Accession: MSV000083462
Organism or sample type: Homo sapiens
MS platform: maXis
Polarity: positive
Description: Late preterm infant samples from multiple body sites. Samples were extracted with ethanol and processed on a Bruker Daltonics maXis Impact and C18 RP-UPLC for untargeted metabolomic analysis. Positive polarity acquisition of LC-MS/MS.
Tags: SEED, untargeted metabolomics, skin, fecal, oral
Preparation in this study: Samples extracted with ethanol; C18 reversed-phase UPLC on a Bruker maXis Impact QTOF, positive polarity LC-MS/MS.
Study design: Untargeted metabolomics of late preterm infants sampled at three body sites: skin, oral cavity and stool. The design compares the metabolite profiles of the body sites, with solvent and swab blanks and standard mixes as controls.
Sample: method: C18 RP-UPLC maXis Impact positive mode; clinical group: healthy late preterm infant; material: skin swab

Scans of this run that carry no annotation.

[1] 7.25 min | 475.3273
| M/Z | rel. int. (%) |
| ---: | ---: |
| 475.3284 | 100.0 |
| 473.3659 | 71.9 |
| 472.3202 | 25.0 |
| 472.8205 | 13.0 |
| 133.0927 | 5.8 |
| 251.0923 | 4.5 |
| 71.0900 | 3.1 |
| 450.2995 | 3.1 |
| 177.1215 | 3.1 |
| 333.1966 | 2.9 |
| 89.0631 | 2.7 |
| 109.1066 | 2.2 |
| 154.0987 | 2.0 |
| 421.2001 | 2.0 |
| 207.0648 | 1.9 |

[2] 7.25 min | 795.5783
| M/Z | rel. int. (%) |
| ---: | ---: |
| 795.5786 | 100.0 |
| 793.5175 | 1.1 |
| 133.0910 | 1.0 |
| 793.0004 | 1.0 |
| 793.5583 | 0.9 |
| 792.5047 | 0.9 |

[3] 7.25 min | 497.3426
| M/Z | rel. int. (%) |
| ---: | ---: |
| 497.3403 | 100.0 |
| 494.3322 | 22.3 |
| 494.8325 | 13.7 |
| 495.3381 | 7.8 |
| 133.0923 | 6.3 |
| 89.0646 | 4.7 |
| 340.2339 | 3.5 |
| 495.8328 | 3.4 |
| 233.0914 | 2.7 |
| 241.2304 | 2.3 |
| 85.1039 | 2.2 |
| 261.1228 | 2.2 |
| 149.0640 | 2.1 |
| 121.0674 | 2.0 |
| 494.5833 | 1.9 |
| 166.0976 | 1.8 |
| 259.0987 | 1.8 |

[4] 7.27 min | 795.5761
| M/Z | rel. int. (%) |
| ---: | ---: |
| 795.5754 | 100.0 |
| 793.5180 | 0.8 |
| 133.0919 | 0.6 |
| 478.2706 | 0.5 |
| 792.5001 | 0.5 |

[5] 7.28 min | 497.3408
| M/Z | rel. int. (%) |
| ---: | ---: |
| 497.3403 | 100.0 |
| 494.3278 | 14.7 |
| 494.8322 | 12.9 |
| 89.0641 | 5.4 |
| 495.3371 | 5.4 |
| 133.0906 | 4.5 |
| 102.0726 | 2.6 |
| 459.3148 | 2.5 |
| 177.1235 | 2.5 |
| 261.1227 | 2.4 |
| 340.2299 | 2.1 |
| 472.3142 | 2.0 |
| 251.0889 | 1.9 |
| 495.8332 | 1.8 |
| 433.2084 | 1.7 |
| 437.2726 | 1.6 |
| 340.7334 | 1.5 |
| 174.0786 | 1.4 |
| 443.3488 | 1.4 |
| 87.0475 | 1.3 |
| 107.0922 | 1.3 |
| 124.0851 | 1.3 |

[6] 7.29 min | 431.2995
| M/Z | rel. int. (%) |
| ---: | ---: |
| 429.3376 | 100.0 |
| 428.2885 | 80.8 |
| 428.7904 | 52.5 |
| 431.2982 | 47.5 |
| 429.3002 | 28.1 |
| 251.0880 | 15.2 |
| 406.7773 | 13.8 |
| 133.0920 | 10.5 |
| 207.0677 | 10.2 |
| 89.0638 | 9.3 |
| 105.0366 | 8.7 |
| 406.2765 | 8.5 |
| 123.0855 | 7.2 |
| 149.0716 | 6.5 |
| 277.1082 | 6.2 |
| 107.0879 | 6.2 |
| 274.6945 | 5.4 |

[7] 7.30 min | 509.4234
| M/Z | rel. int. (%) |
| ---: | ---: |
| 507.3456 | 100.0 |
| 133.0905 | 31.2 |
| 89.0632 | 25.8 |
| 177.1188 | 11.2 |
| 333.2024 | 6.2 |
| 85.1055 | 5.8 |
| 340.2262 | 4.4 |
| 507.2606 | 3.5 |
| 327.2125 | 3.3 |
| 377.2179 | 3.3 |
| 207.0607 | 3.2 |
| 413.3047 | 3.0 |
| 419.2423 | 2.9 |
| 149.0643 | 2.7 |
| 178.1241 | 2.5 |
| 180.9911 | 2.4 |
| 509.4254 | 2.4 |

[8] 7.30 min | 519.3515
| M/Z | rel. int. (%) |
| ---: | ---: |
| 519.3508 | 100.0 |
| 517.3895 | 95.1 |
| 516.3420 | 8.8 |
| 516.8461 | 7.8 |
| 133.0912 | 3.1 |
| 144.0814 | 2.8 |
| 89.0627 | 2.1 |

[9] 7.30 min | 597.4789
| M/Z | rel. int. (%) |
| ---: | ---: |
| 595.4004 | 100.0 |
| 133.0913 | 79.9 |
| 89.0642 | 49.7 |
| 381.1097 | 38.2 |
| 233.0880 | 34.2 |
| 177.1185 | 33.1 |
| 149.0649 | 27.1 |
| 479.1862 | 20.0 |
| 134.0938 | 14.9 |
| 595.8784 | 12.4 |
| 163.0799 | 11.6 |
| 407.0767 | 9.3 |
| 127.1545 | 9.2 |
| 85.1034 | 8.3 |
| 382.1109 | 8.2 |
| 595.2780 | 7.6 |
| 221.1486 | 7.4 |
| 595.3118 | 7.2 |
| 594.8627 | 6.7 |
| 315.3042 | 6.6 |
| 121.0695 | 6.2 |
| 594.3884 | 6.0 |
| 271.2716 | 5.5 |
| 71.0893 | 5.0 |
| 415.2662 | 4.9 |
| 113.1396 | 4.8 |
| 531.4130 | 4.7 |
| 495.2717 | 4.6 |

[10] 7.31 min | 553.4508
| M/Z | rel. int. (%) |
| ---: | ---: |
| 551.3727 | 100.0 |
| 133.0906 | 92.8 |
| 89.0636 | 44.0 |
| 177.1198 | 28.8 |
| 371.2372 | 11.2 |
| 327.2030 | 7.2 |
| 85.1049 | 6.4 |
| 134.0935 | 6.0 |
| 257.2567 | 5.9 |
| 221.1364 | 5.3 |
| 384.2646 | 5.2 |
| 550.3604 | 5.2 |
| 551.8499 | 5.1 |
| 527.3290 | 5.0 |
| 283.1838 | 4.9 |
| 261.1184 | 4.7 |
| 127.1544 | 4.4 |
| 251.0925 | 4.1 |
| 509.4302 | 4.0 |
| 113.1382 | 3.9 |
| 213.2321 | 3.9 |
| 71.0914 | 3.9 |
| 131.0770 | 3.8 |

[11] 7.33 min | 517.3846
| M/Z | rel. int. (%) |
| ---: | ---: |
| 517.3875 | 100.0 |
| 514.8296 | 2.3 |
| 514.3245 | 2.3 |
| 133.0900 | 1.7 |
| 515.3292 | 1.3 |
| 89.0625 | 1.2 |
| 515.3694 | 1.1 |
| 144.0785 | 0.7 |
| 277.1026 | 0.6 |
| 177.1166 | 0.6 |
| 289.1697 | 0.5 |

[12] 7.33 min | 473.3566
| M/Z | rel. int. (%) |
| ---: | ---: |
| 473.3604 | 100.0 |
| 133.0903 | 1.7 |
| 89.0626 | 1.2 |
| 470.3064 | 0.9 |
| 450.3027 | 0.8 |
| 471.3402 | 0.7 |
| 144.0842 | 0.6 |
| 221.0552 | 0.6 |
| 233.0813 | 0.6 |
| 470.8018 | 0.5 |
